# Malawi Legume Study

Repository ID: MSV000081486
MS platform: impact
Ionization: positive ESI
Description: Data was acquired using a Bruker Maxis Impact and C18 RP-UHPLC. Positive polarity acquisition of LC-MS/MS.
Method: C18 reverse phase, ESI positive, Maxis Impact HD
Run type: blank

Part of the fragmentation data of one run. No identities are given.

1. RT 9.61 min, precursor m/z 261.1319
81.0317 ... 9 / 90.9767 ... 22 / 92.9804 ... 6 / 126.0255 ... 18 / 131.0455 ... 5
158.9662 ... 7 / 202.1180 ... 6 / 204.0667 ... 5 / 213.9916 ... 8 / 243.0875 ... 8
261.1326 ... 100

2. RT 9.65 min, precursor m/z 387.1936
90.9726 ... 12 / 147.0159 ... 9 / 148.0105 ... 16 / 152.0046 ... 10 / 169.0354 ... 30
181.0911 ... 9 / 191.0152 ... 22 / 213.9735 ... 14 / 318.9953 ... 10 / 341.1957 ... 30
385.1925 ... 11 / 385.2547 ... 61 / 385.2992 ... 15 / 387.1988 ... 100

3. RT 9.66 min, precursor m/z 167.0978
81.8802 ... 2 / 82.0260 ... 4 / 108.0744 ... 2 / 109.0763 ... 3 / 124.0866 ... 100
125.0815 ... 10 / 138.1019 ... 3 / 148.0865 ... 2 / 150.0850 ... 3 / 164.1335 ... 4
167.0979 ... 30

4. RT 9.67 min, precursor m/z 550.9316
163.0730 ... 34 / 163.0984 ... 39 / 195.9732 ... 39 / 211.0959 ... 34 / 216.9250 ... 53
226.9523 ... 75 / 229.1576 ... 36 / 236.9873 ... 50 / 243.9419 ... 49 / 295.1902 ... 35
298.3557 ... 100 / 487.3322 ... 51 / 508.9630 ... 35 / 549.3004 ... 38

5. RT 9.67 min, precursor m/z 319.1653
90.9774 ... 27 / 103.0128 ... 32 / 163.1145 ... 29 / 184.8859 ... 51 / 202.8991 ... 23
213.1090 ... 33 / 233.0256 ... 23 / 236.1088 ... 23 / 236.1428 ... 23 / 237.1130 ... 23
259.1143 ... 37 / 273.1285 ... 32 / 317.1250 ... 100 / 317.1905 ... 30

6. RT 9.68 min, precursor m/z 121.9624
120.9794 ... 7 / 121.0754 ... 7 / 121.9668 ... 100 / 122.0643 ... 5 / 122.0974 ... 56

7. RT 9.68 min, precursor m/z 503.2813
101.0693 ... 8 / 179.0996 ... 9 / 188.0846 ... 9 / 226.9518 ... 10 / 233.0145 ... 9
236.9723 ... 9 / 251.0829 ... 9 / 276.0416 ... 8 / 368.9919 ... 14 / 401.8308 ... 9
457.2779 ... 40 / 501.3244 ... 8 / 501.3712 ... 28 / 503.2876 ... 100

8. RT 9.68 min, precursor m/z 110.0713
83.0586 ... 5 / 110.0713 ... 100

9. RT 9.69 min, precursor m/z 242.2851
87.9725 ... 7 / 102.0883 ... 7 / 107.9663 ... 13 / 125.0301 ... 4 / 171.0031 ... 4
172.9784 ... 3 / 173.9704 ... 3 / 173.9857 ... 4 / 175.9531 ... 3 / 198.1717 ... 6
213.9821 ... 6 / 217.1013 ... 4 / 221.0058 ... 4 / 242.2875 ... 100

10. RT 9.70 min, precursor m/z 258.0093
87.9780 ... 17 / 90.9759 ... 100 / 104.0070 ... 12 / 105.0057 ... 7 / 107.9765 ... 11
122.0123 ... 5 / 147.0198 ... 8 / 148.1045 ... 8 / 163.0954 ... 5 / 177.1139 ... 6
190.0218 ... 18 / 190.9231 ... 7 / 191.0271 ... 5 / 197.0843 ... 6

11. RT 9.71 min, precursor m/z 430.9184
90.9776 ... 23 / 158.9355 ... 8 / 158.9637 ... 48 / 170.0301 ... 11 / 191.0147 ... 8
226.9516 ... 100 / 227.9540 ... 11 / 328.9649 ... 8 / 428.2400 ... 13 / 428.3049 ... 13
429.1833 ... 9 / 429.2392 ... 10 / 429.2874 ... 38 / 429.3194 ... 27

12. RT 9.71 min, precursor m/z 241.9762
85.1022 ... 61 / 90.9752 ... 100 / 104.0062 ... 35 / 146.0625 ... 39 / 155.9642 ... 47
162.1077 ... 65 / 173.9920 ... 51 / 174.9946 ... 59 / 184.0904 ... 35 / 184.8822 ... 45
186.1072 ... 43 / 213.1196 ... 65 / 226.2091 ... 43 / 240.2556 ... 39

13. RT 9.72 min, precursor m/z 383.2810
80.9478 ... 16 / 87.9789 ... 11 / 145.9343 ... 10 / 159.0939 ... 11 / 168.0450 ... 23
190.0189 ... 12 / 216.9331 ... 10 / 246.9805 ... 10 / 252.8703 ... 12 / 295.1412 ... 12
381.1357 ... 19 / 381.1877 ... 19 / 381.2267 ... 19 / 383.2753 ... 100

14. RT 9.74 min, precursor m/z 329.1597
83.0084 ... 8 / 90.9772 ... 47 / 91.9816 ... 6 / 149.0614 ... 6 / 158.9664 ... 9
160.9739 ... 6 / 162.9015 ... 6 / 183.0672 ... 8 / 193.9909 ... 6 / 194.0488 ... 6
281.1408 ... 7 / 283.1839 ... 6 / 327.1523 ... 9 / 329.1595 ... 100

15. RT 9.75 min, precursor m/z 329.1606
90.9763 ... 39 / 155.0640 ... 3 / 158.9636 ... 7 / 177.9803 ... 4 / 183.0640 ... 3
198.0815 ... 5 / 207.1220 ... 5 / 235.1675 ... 5 / 239.0894 ... 4 / 241.1213 ... 3
302.1747 ... 3 / 327.1784 ... 3 / 327.2550 ... 9 / 329.1591 ... 100

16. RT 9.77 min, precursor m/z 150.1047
80.9440 ... 13 / 91.0550 ... 10 / 96.0599 ... 9 / 107.9641 ... 7 / 110.0729 ... 12
133.0802 ... 6 / 134.0730 ... 8 / 150.1020 ... 100

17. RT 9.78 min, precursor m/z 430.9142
90.9766 ... 16 / 158.9617 ... 27 / 192.8977 ... 6 / 216.1776 ... 6 / 216.9232 ... 9
226.8308 ... 9 / 226.9504 ... 100 / 228.9523 ... 6 / 296.9529 ... 7 / 340.0009 ... 7
367.1642 ... 7 / 428.3082 ... 13 / 428.3741 ... 6 / 429.2808 ... 37

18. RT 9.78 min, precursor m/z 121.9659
98.9527 ... 8 / 121.9631 ... 100

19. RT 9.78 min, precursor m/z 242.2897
85.1014 ... 90 / 90.9750 ... 85 / 105.0037 ... 51 / 107.9688 ... 100 / 116.9679 ... 49
157.0692 ... 78 / 160.0979 ... 80 / 173.0533 ... 66 / 173.0792 ... 39 / 174.9969 ... 51
175.0327 ... 39 / 184.8943 ... 54 / 187.1183 ... 51 / 213.1407 ... 56

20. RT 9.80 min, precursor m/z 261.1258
90.9762 ... 100 / 126.0294 ... 71 / 132.9888 ... 13 / 135.0795 ... 18 / 164.1075 ... 16
190.0175 ... 24 / 193.0061 ... 14 / 196.9889 ... 15 / 219.0198 ... 15 / 231.1431 ... 24

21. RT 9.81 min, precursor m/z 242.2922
99.1191 ... 62 / 186.0676 ... 100 / 186.0986 ... 72 / 204.1214 ... 79 / 213.9833 ... 100
214.0109 ... 93 / 226.1060 ... 90

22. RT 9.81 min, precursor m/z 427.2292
90.9761 ... 100 / 133.0833 ... 9 / 148.0106 ... 10 / 157.9980 ... 9 / 163.0045 ... 18
226.9505 ... 49 / 238.1137 ... 15 / 256.1561 ... 10 / 258.0016 ... 19 / 276.9404 ... 9
295.1532 ... 15 / 424.4520 ... 12 / 425.2159 ... 10 / 427.2272 ... 30

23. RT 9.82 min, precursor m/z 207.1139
82.0624 ... 25 / 83.0617 ... 25 / 100.0784 ... 33 / 125.0725 ... 29 / 146.1748 ... 38
148.0874 ... 62 / 149.0780 ... 23 / 150.0671 ... 81 / 165.1119 ... 100 / 166.0927 ... 25
166.1150 ... 36 / 177.0114 ... 26 / 181.0558 ... 44 / 189.0951 ... 33

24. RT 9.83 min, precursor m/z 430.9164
89.0651 ... 11 / 90.9758 ... 21 / 99.0477 ... 8 / 122.1067 ... 10 / 158.9639 ... 35
162.9971 ... 11 / 185.8938 ... 6 / 200.0114 ... 7 / 226.9515 ... 100 / 234.0791 ... 6
304.9733 ... 9 / 361.0007 ... 6 / 429.2793 ... 35 / 429.3235 ... 11

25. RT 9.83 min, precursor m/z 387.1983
80.9471 ... 6 / 98.0325 ... 7 / 123.0407 ... 6 / 158.9692 ... 6 / 160.0352 ... 6
172.9829 ... 6 / 181.0844 ... 6 / 302.1145 ... 5 / 321.1334 ... 6 / 341.1941 ... 22
385.1512 ... 6 / 385.1978 ... 6 / 385.2549 ... 30 / 387.2002 ... 100

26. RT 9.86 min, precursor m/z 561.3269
90.9754 ... 12 / 158.9705 ... 8 / 184.8873 ... 7 / 226.9514 ... 13 / 253.9409 ... 6
281.1908 ... 5 / 311.1383 ... 6 / 356.0800 ... 6 / 457.2778 ... 6 / 515.3088 ... 9
559.3758 ... 85 / 559.4655 ... 7 / 559.5143 ... 71 / 561.3248 ... 100

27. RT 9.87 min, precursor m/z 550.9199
87.0422 ... 38 / 147.0133 ... 49 / 155.9612 ... 46 / 158.9662 ... 35 / 173.0836 ... 35
216.9217 ... 100 / 226.9570 ... 82 / 231.1485 ... 45 / 245.0324 ... 35 / 344.2121 ... 46
386.0838 ... 37 / 425.9140 ... 42 / 547.0453 ... 42 / 548.9545 ... 42

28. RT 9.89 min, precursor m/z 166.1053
79.0910 ... 3 / 80.9504 ... 3 / 81.0395 ... 3 / 84.0428 ... 11 / 84.9573 ... 3
107.0585 ... 5 / 123.0869 ... 5 / 124.0868 ... 100 / 125.0400 ... 3 / 125.0722 ... 7
125.0916 ... 4 / 148.0865 ... 14 / 149.0700 ... 7 / 151.0099 ... 6

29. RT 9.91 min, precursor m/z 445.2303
90.9767 ... 20 / 140.0379 ... 11 / 148.9386 ... 9 / 158.9629 ... 11 / 175.0871 ... 9
195.9758 ... 15 / 216.9206 ... 11 / 233.0294 ... 11 / 249.7733 ... 10 / 331.9496 ... 35
342.1890 ... 13 / 399.2306 ... 11 / 400.2518 ... 10 / 443.3357 ... 100

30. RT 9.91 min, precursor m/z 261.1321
90.9758 ... 20 / 112.0831 ... 7 / 126.0245 ... 50 / 127.9051 ... 5 / 135.0053 ... 11
143.0769 ... 10 / 149.0581 ... 8 / 158.9626 ... 15 / 189.1292 ... 9 / 190.1102 ... 7
192.0135 ... 7 / 205.1250 ... 9 / 242.1278 ... 7 / 261.1336 ... 100

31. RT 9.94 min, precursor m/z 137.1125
97.0764 ... 100 / 109.0740 ... 95 / 110.0792 ... 86 / 110.0973 ... 100 / 120.0595 ... 90

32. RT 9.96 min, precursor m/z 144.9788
121.9657 ... 100 / 123.9622 ... 3 / 131.9612 ... 10 / 144.9820 ... 31

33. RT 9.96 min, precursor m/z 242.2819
92.9754 ... 77 / 96.9186 ... 51 / 172.0871 ... 72 / 173.1175 ... 62 / 173.9882 ... 100
195.9784 ... 82 / 200.0793 ... 74 / 213.9790 ... 69 / 216.1515 ... 56

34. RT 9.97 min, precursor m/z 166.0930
82.0254 ... 2 / 83.0580 ... 2 / 84.0444 ... 9 / 85.0469 ... 3 / 107.0603 ... 4
124.0864 ... 100 / 124.1349 ... 3 / 125.0814 ... 10 / 148.0838 ... 9 / 151.0084 ... 3

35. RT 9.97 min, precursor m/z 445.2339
154.9897 ... 9 / 195.9768 ... 11 / 218.9265 ... 9 / 263.9562 ... 12 / 336.9865 ... 14
341.1926 ... 16 / 369.1790 ... 9 / 399.2315 ... 31 / 400.2246 ... 9 / 442.1143 ... 10
442.9864 ... 9 / 443.1917 ... 22 / 443.2265 ... 9 / 443.3373 ... 100

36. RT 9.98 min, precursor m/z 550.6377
90.9660 ... 54 / 117.0924 ... 100 / 125.1039 ... 54 / 226.9538 ... 78 / 234.0219 ... 56
235.0903 ... 56 / 262.1534 ... 59 / 279.1347 ... 93 / 294.0171 ... 81 / 298.3576 ... 98
331.9540 ... 70 / 363.8878 ... 61 / 403.2182 ... 74 / 418.9468 ... 59

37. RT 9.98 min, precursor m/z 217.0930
80.9468 ... 100 / 82.9468 ... 50 / 87.9774 ... 25 / 90.9628 ... 37 / 90.9756 ... 53
133.0753 ... 25 / 135.0995 ... 37 / 146.0837 ... 24 / 173.9955 ... 46 / 176.1223 ... 25

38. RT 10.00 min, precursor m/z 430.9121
90.9756 ... 32 / 155.9602 ... 6 / 158.9628 ... 28 / 160.9891 ... 5 / 177.1215 ... 4
190.0197 ... 4 / 209.0755 ... 6 / 226.9517 ... 100 / 293.2138 ... 7 / 294.0555 ... 4
295.9085 ... 5 / 428.1870 ... 5 / 428.2984 ... 12 / 429.2852 ... 22

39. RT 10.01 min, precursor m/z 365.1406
90.9758 ... 61 / 158.9650 ... 75 / 159.9642 ... 9 / 209.0881 ... 9 / 226.9523 ... 77
227.9574 ... 19 / 228.9578 ... 7 / 252.8765 ... 9 / 319.1950 ... 8 / 351.2781 ... 7
363.1636 ... 21 / 363.2206 ... 12 / 363.2484 ... 7 / 365.1378 ... 100

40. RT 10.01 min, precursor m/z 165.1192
83.0576 ... 5 / 84.9607 ... 7 / 107.0607 ... 13 / 110.0795 ... 6 / 119.9711 ... 4
121.1038 ... 7 / 124.0885 ... 100 / 125.0351 ... 4 / 125.0690 ... 17 / 125.0870 ... 10
125.9440 ... 3 / 148.0872 ... 42

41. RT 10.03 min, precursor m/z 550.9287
163.0707 ... 78 / 173.9941 ... 53 / 195.9672 ... 48 / 216.9261 ... 63 / 226.9549 ... 60
267.1211 ... 65 / 298.3510 ... 97 / 394.8917 ... 48 / 413.0180 ... 67 / 413.1357 ... 53
501.3115 ... 50 / 517.5298 ... 73 / 548.2793 ... 70 / 549.3380 ... 100

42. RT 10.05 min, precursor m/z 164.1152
79.8819 ... 5 / 83.0646 ... 11 / 90.9772 ... 9 / 107.0612 ... 9 / 122.0815 ... 7
124.0542 ... 7 / 124.0866 ... 100 / 125.0724 ... 17 / 144.9907 ... 8 / 148.0919 ... 25
149.0564 ... 9 / 164.1186 ... 42

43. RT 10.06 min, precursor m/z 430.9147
90.9764 ... 14 / 137.0990 ... 6 / 158.9632 ... 38 / 163.0056 ... 9 / 184.8965 ... 8
195.9737 ... 10 / 226.9514 ... 100 / 227.9587 ... 8 / 234.0186 ... 8 / 389.2119 ... 7
428.3040 ... 25 / 429.2237 ... 11 / 429.2823 ... 47 / 429.3526 ... 8

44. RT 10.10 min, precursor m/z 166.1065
81.0434 ... 4 / 84.0440 ... 5 / 120.0797 ... 3 / 123.0934 ... 4 / 124.0872 ... 100
125.0726 ... 6 / 125.0868 ... 4 / 148.0876 ... 7 / 149.0845 ... 4

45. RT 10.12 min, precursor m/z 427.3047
90.9775 ... 20 / 147.0141 ... 8 / 158.9628 ... 19 / 190.0225 ... 9 / 207.1052 ... 9
226.9530 ... 48 / 237.1082 ... 6 / 262.9686 ... 6 / 263.9573 ... 8 / 283.0225 ... 7
310.8348 ... 9 / 425.2112 ... 18 / 425.3563 ... 7 / 427.3064 ... 100

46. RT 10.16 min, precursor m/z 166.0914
83.0618 ... 3 / 108.0055 ... 3 / 110.0936 ... 3 / 122.0846 ... 2 / 123.0905 ... 5
124.0865 ... 100 / 125.0798 ... 10 / 136.1012 ... 2 / 148.0876 ... 15 / 163.0931 ... 3

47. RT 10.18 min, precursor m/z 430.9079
90.9764 ... 22 / 157.0915 ... 6 / 158.9638 ... 39 / 190.0192 ... 11 / 216.9166 ... 6
226.8921 ... 8 / 226.9540 ... 100 / 228.9756 ... 6 / 230.0111 ... 7 / 295.9035 ... 6
362.9408 ... 6 / 428.2408 ... 6 / 428.3061 ... 12 / 429.2876 ... 41

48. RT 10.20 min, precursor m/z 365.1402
87.9757 ... 16 / 90.9760 ... 84 / 97.0637 ... 10 / 122.1018 ... 10 / 158.9643 ... 100
162.9967 ... 11 / 184.8912 ... 11 / 226.9522 ... 85 / 229.0500 ... 10 / 296.9836 ... 9
297.0966 ... 9 / 298.9727 ... 10 / 299.1127 ... 10 / 363.2113 ... 11

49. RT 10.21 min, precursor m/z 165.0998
80.9465 ... 3 / 82.0625 ... 3 / 83.0614 ... 5 / 84.0096 ... 3 / 97.0799 ... 5
107.0635 ... 5 / 122.0590 ... 4 / 122.0817 ... 5 / 123.0790 ... 4 / 124.0871 ... 100
124.1183 ... 5 / 125.0774 ... 4 / 148.0856 ... 15

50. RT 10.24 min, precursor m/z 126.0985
83.0594 ... 38 / 85.0390 ... 68 / 85.0728 ... 25 / 108.0579 ... 40 / 124.0884 ... 100

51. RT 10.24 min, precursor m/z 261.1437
90.9758 ... 40 / 91.0545 ... 46 / 120.0774 ... 36 / 121.0618 ... 30 / 122.0768 ... 40
126.0030 ... 24 / 126.0284 ... 100 / 151.0843 ... 22 / 162.1043 ... 36 / 164.0689 ... 33
173.0802 ... 25 / 192.0231 ... 27 / 208.0745 ... 23 / 219.1223 ... 30

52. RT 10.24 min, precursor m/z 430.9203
90.9766 ... 30 / 140.9736 ... 7 / 158.9634 ... 38 / 226.9541 ... 100 / 235.1306 ... 7
235.9710 ... 8 / 294.9513 ... 14 / 296.9994 ... 9 / 361.1313 ... 7 / 367.1427 ... 7
385.8629 ... 8 / 428.3072 ... 28 / 429.2066 ... 10 / 429.2947 ... 35

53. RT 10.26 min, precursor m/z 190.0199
87.9554 ... 7 / 87.9770 ... 38 / 103.9851 ... 7 / 104.0074 ... 100 / 105.0050 ... 30
105.9908 ... 10 / 107.0592 ... 10 / 122.0057 ... 7 / 134.1001 ... 7 / 147.0166 ... 15
149.0814 ... 8 / 150.1003 ... 8 / 163.1191 ... 7 / 174.1026 ... 7

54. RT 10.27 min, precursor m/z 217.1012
80.9484 ... 17 / 82.9445 ... 5 / 90.9762 ... 24 / 137.1093 ... 4 / 148.0789 ... 4
148.9368 ... 4 / 149.0401 ... 2 / 175.1329 ... 2 / 176.0929 ... 5 / 217.1043 ... 100

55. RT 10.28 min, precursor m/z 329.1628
80.0274 ... 5 / 90.9768 ... 31 / 124.0879 ... 11 / 138.0651 ... 5 / 158.9651 ... 16
159.9672 ... 5 / 183.0678 ... 11 / 195.9664 ... 7 / 197.1153 ... 6 / 207.1254 ... 9
255.1176 ... 6 / 263.9574 ... 4 / 283.1518 ... 7 / 329.1591 ... 100

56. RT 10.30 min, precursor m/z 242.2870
85.0984 ... 5 / 90.9773 ... 11 / 107.9664 ... 14 / 126.0552 ... 5 / 132.0805 ... 4
167.9487 ... 9 / 173.0251 ... 6 / 173.9893 ... 7 / 174.0116 ... 4 / 175.0404 ... 4
184.0868 ... 3 / 195.9703 ... 8 / 213.9468 ... 4 / 242.2846 ... 100

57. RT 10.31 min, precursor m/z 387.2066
82.9464 ... 15 / 87.9755 ... 21 / 105.0010 ... 14 / 168.0400 ... 27 / 169.0316 ... 67
191.0151 ... 25 / 203.1146 ... 15 / 216.9115 ... 15 / 217.0793 ... 18 / 251.1365 ... 14
341.1936 ... 49 / 385.0428 ... 15 / 385.1822 ... 35 / 385.2505 ... 100

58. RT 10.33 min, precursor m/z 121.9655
82.0659 ... 11 / 83.0627 ... 7 / 121.9654 ... 100

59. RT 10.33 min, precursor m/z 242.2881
85.0988 ... 5 / 87.9756 ... 6 / 90.9747 ... 4 / 107.9650 ... 10 / 115.0813 ... 4
152.9635 ... 7 / 173.9891 ... 3 / 175.9568 ... 3 / 187.1120 ... 3 / 195.9726 ... 13
204.1203 ... 3 / 213.9749 ... 5 / 216.1232 ... 4 / 242.2857 ... 100

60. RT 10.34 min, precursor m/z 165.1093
84.0441 ... 5 / 106.0140 ... 5 / 123.1001 ... 3 / 124.0873 ... 100 / 125.0734 ... 7
148.0706 ... 3 / 148.0933 ... 10 / 163.0934 ... 3 / 165.1105 ... 39
